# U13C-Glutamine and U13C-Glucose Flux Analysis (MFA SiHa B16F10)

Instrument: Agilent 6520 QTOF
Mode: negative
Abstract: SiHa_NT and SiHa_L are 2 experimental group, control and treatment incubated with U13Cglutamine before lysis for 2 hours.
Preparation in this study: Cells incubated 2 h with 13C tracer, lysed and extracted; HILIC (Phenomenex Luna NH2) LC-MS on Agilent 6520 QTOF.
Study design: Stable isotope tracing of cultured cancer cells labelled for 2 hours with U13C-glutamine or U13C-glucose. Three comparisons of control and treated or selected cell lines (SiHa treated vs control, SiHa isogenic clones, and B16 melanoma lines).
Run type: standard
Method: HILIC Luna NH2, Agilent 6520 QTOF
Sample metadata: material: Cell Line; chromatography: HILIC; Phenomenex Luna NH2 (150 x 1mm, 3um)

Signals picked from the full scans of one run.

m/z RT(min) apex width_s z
571.961 3.24 7.4e3 114 -
549.966 3.25 9.5e3 123 -
421.226 3.45 4.3e3 16 1
374.976 3.52 2.7e3 13 -
550.468 3.65 2.8e3 113 -
396.972 3.72 1.0e4 41 -
593.956 3.72 6.5e3 115 1
730.954 3.74 2.8e4 39 1
838.940 3.74 1.6e4 43 1
248.972 3.74 4.1e3 58 -
418.967 3.77 6.3e3 39 -
774.944 3.77 4.1e3 43 1
374.977 3.79 4.8e3 31 -
265.148 3.84 2.6e3 19 1
283.265 3.90 1.1e4 19 1
255.234 3.97 6.9e3 18 -
325.184 3.99 3.9e3 18 1
311.170 4.07 3.1e3 16 1
245.043 4.24 3.3e3 43 -
175.043 4.60 8.6e3 131 -
967.004 4.65 1.6e4 139 -
247.041 4.65 7.6e3 84 -
249.038 4.67 3.2e3 93 -
207.069 4.74 3.1e3 167 -
372.109 5.25 3.2e3 33 -
213.883 5.32 5.1e3 19 -
248.972 5.39 2.7e3 139 -
209.949 5.54 1.4e4 57 1
194.909 5.65 4.5e3 54 -
240.902 5.70 8.2e4 58 -
241.900 5.79 3.5e3 53 -
211.947 5.79 2.6e3 55 -
210.950 5.80 2.6e3 39 -
271.087 5.87 2.6e3 8 -
225.926 5.89 4.3e3 41 -
195.906 5.90 3.6e3 49 -
118.918 5.92 7.1e3 57 -
982.991 5.92 6.4e3 43 -
788.944 5.95 8.1e4 22 1
680.957 5.95 9.6e3 39 1
